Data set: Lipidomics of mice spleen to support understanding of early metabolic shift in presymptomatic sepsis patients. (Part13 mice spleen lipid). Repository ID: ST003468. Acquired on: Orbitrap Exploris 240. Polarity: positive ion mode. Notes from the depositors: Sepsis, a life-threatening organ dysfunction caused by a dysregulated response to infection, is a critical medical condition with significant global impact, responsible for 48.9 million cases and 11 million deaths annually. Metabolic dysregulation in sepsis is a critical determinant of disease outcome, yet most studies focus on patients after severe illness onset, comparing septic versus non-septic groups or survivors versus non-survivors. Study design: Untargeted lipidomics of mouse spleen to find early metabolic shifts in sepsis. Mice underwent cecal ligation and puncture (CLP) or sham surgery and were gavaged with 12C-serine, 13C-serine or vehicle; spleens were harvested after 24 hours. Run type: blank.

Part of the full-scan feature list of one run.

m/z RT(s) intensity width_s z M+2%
1008.747 804 3.7e5 8 - -
1256.677 804 3.6e5 3 - -
1227.406 804 3.4e5 6 - -
1009.153 804 3.2e5 4 - -
759.231 804 2.9e5 5 - -
778.799 804 2.8e5 4 - -
892.539 804 2.7e5 4 - -
844.748 804 2.7e5 5 - -
791.697 804 2.6e5 3 - -
1020.157 804 2.6e5 6 - -
1020.357 805 3.7e5 5 - -
1020.758 805 2.6e5 5 - -
843.964 805 2.4e5 5 - -
1009.352 805 2.4e5 4 - -
1020.558 805 3.8e5 5 - -
1032.166 805 3.5e5 7 - -
862.975 805 3.0e5 5 - -
824.450 805 2.9e5 7 - -
734.123 805 2.7e5 3 - -
1285.449 805 2.5e5 4 2 -
1031.966 806 3.8e5 4 - -
882.324 806 3.7e5 4 - -
1043.774 806 3.2e5 5 - -
1043.574 806 3.2e5 5 - -
1055.183 806 3.1e5 5 - -
1032.368 806 3.0e5 5 - -
1044.176 806 2.9e5 3 - -
758.854 806 2.8e5 3 - -
1271.440 806 2.6e5 5 - -
1031.765 806 2.5e5 5 - -
882.656 806 2.8e5 3 - -
1043.975 806 2.6e5 5 - -
901.840 807 3.9e5 3 - -
1043.374 807 2.5e5 7 - -
1271.189 807 2.4e5 7 - -
1328.982 807 2.4e5 5 - -
1055.383 808 3.7e5 4 - -
1078.600 808 3.3e5 5 - -
1101.817 808 3.8e5 4 - -
1078.401 808 2.9e5 5 - -
921.185 808 2.4e5 5 - -
1066.993 808 2.4e5 5 - -
783.872 808 2.3e5 5 - -
1090.207 809 3.3e5 4 - -
901.671 809 2.7e5 5 3 -
1066.792 809 2.5e5 5 - -
930.692 809 2.4e5 5 - -
1113.225 809 2.4e5 5 - -
792.451 810 2.6e5 3 - -
548.504 810 5.9e5 14 - -
1113.425 810 2.7e5 4 - -
1125.235 810 2.3e5 4 - -
1136.641 810 2.3e5 3 - -
1136.843 811 2.6e5 5 - -
969.555 812 2.6e5 3 - -
569.433 812 3.6e5 14 - -
549.507 813 2.7e5 13 - -
966.317 815 4.5e5 3 1 97
680.480 817 1.4e6 65 - -
1146.326 818 2.2e6 3 1 104
1202.389 818 2.5e5 3 1 -
758.222 820 1.6e6 3 1 55
814.284 820 2.4e5 3 1 59
708.512 825 2.0e6 63 1 -
746.326 828 6.6e5 5 1 16
698.255 834 4.8e5 7 1 54
681.484 836 7.3e5 65 - -
1220.345 837 1.3e6 3 1 -
736.543 837 1.1e7 65 - -
722.528 837 1.2e6 66 - -
665.461 837 2.8e5 57 1 -
1040.336 839 3.3e5 3 1 76
706.495 841 2.6e5 4 - -
686.440 841 5.2e5 61 - -
685.436 844 9.9e5 62 - -
666.687 844 4.0e5 9 1 13
663.454 845 2.2e6 65 - -
738.549 845 1.6e6 65 - -
593.598 845 4.1e5 7 1 -
701.409 848 4.7e5 60 - -
832.240 851 1.4e6 3 1 72
664.457 851 1.1e6 66 - -
737.546 851 5.9e6 65 - -
702.413 852 2.5e5 50 - -
1294.364 853 8.9e5 3 1 -
619.528 857 3.0e5 7 1 -
647.459 857 3.8e5 8 1 -
610.661 861 6.3e5 4 1 -
537.572 861 4.9e5 4 1 -
774.358 862 6.9e5 4 1 16
656.583 865 2.8e5 15 1 -
1368.382 868 4.6e5 3 1 -
906.259 874 1.5e6 4 1 72
1443.403 882 3.9e5 4 1 100
1442.401 882 2.8e5 4 - -
647.559 888 2.7e5 5 1 -
638.692 892 1.2e6 4 1 9
565.603 892 9.0e5 4 1 8
802.389 892 6.0e5 3 1 18
980.278 894 1.7e6 4 1 80
684.614 894 3.4e5 15 1 -
1037.342 894 2.8e5 4 1 56
1036.341 894 2.5e5 4 - -
788.678 897 7.1e5 5 1 18
786.700 897 4.9e5 7 1 -
772.685 897 1.8e7 6 1 16
699.596 897 1.5e7 5 1 14
721.577 897 1.0e7 6 1 13
737.546 897 3.1e6 23 1 16
758.671 897 2.7e6 6 1 14
744.653 897 2.3e6 5 1 14
732.617 897 1.1e6 5 1 16
757.649 897 9.2e5 5 - -
800.716 897 7.0e5 5 1 17
202.078 898 1.2e6 19 1 -
753.545 898 4.2e5 6 1 31
203.086 898 2.5e5 7 - -
1111.361 911 3.2e5 4 1 56
1110.361 911 2.6e5 4 - -
1054.297 911 1.7e6 3 1 94
1096.324 911 2.5e5 3 1 65
906.849 917 2.8e5 5 1 -
712.645 921 2.9e5 11 1 -
1128.316 926 1.3e6 3 1 105
1184.378 926 2.8e5 4 1 -
1202.334 940 1.1e6 4 1 -
1259.399 940 3.4e5 4 1 74
1244.361 940 2.8e5 4 1 85
1258.397 940 2.7e5 3 - -
740.676 944 3.0e5 9 1 16
1276.353 952 9.0e5 3 1 -
1332.416 952 2.7e5 3 1 -
1318.380 952 2.5e5 4 1 85
700.628 956 7.3e6 9 1 13
705.583 956 7.0e6 9 1 13
756.690 956 6.9e6 9 1 17
742.675 956 2.2e6 9 1 13
728.659 956 1.9e6 9 1 13
721.553 956 1.7e6 9 1 16
683.601 956 1.0e6 9 1 16
741.653 956 5.1e5 9 - -
1388.177 956 2.6e5 3 1 44
954.833 960 2.6e5 7 1 28
898.770 960 5.2e5 10 1 24
903.726 961 3.8e5 10 1 17
919.701 961 3.1e5 9 1 20
1351.373 963 9.0e5 4 1 80
1350.372 963 6.4e5 4 - -
1407.436 964 3.2e5 4 1 87
1392.400 964 2.5e5 4 1 91
768.708 966 4.2e5 8 1 -
898.784 972 2.4e5 7 1 29
782.723 974 3.6e5 9 1 20
1424.390 974 5.1e5 4 1 -
926.802 980 2.7e5 11 - -
288.922 982 5.4e5 312 - -
759.566 982 2.7e5 5 - -
614.484 982 2.6e5 322 - -
484.384 982 2.5e5 76 - -
760.464 982 2.4e5 15 - -
829.798 983 4.3e7 4 1 16
885.861 983 2.2e7 4 1 20
834.753 983 1.7e7 4 1 15
850.728 983 7.3e6 4 1 21
857.829 983 6.3e6 3 1 19
884.855 983 1.3e6 4 - -
833.747 983 1.2e6 4 - -
856.819 983 8.4e5 3 - -
855.815 983 6.2e5 4 - -
899.876 983 5.1e5 3 1 -
902.741 983 3.2e5 3 - -
570.458 983 2.5e5 385 - -
871.846 983 8.6e6 4 1 20
828.792 983 3.0e6 3 - -
202.078 983 2.5e6 3 1 -
870.830 983 9.8e5 5 - -
203.086 983 5.3e5 3 - -
849.722 983 5.3e5 4 - -
913.892 983 4.9e5 4 1 -
745.548 983 2.9e5 5 - -
810.601 983 2.6e5 4 2 -
796.739 984 1.2e6 5 1 22
852.801 984 6.4e5 5 1 -
721.579 984 5.0e5 297 1 -
801.694 984 4.9e5 6 1 -
838.785 984 3.0e5 6 1 -
822.755 985 2.7e5 8 - -
848.770 987 3.6e5 7 1 -
879.741 987 3.0e5 5 1 18
874.786 987 5.2e5 5 1 28
930.847 987 2.6e5 5 1 25
900.802 988 3.6e5 5 1 50
810.755 993 5.3e5 8 1 18
815.710 993 2.8e5 8 1 29
866.817 993 3.1e5 8 1 21
829.726 1002 8.2e5 5 1 15
824.770 1003 1.4e6 5 1 19
880.833 1003 9.4e5 5 1 20
850.786 1003 6.8e5 5 1 -
876.801 1003 6.1e5 5 1 -
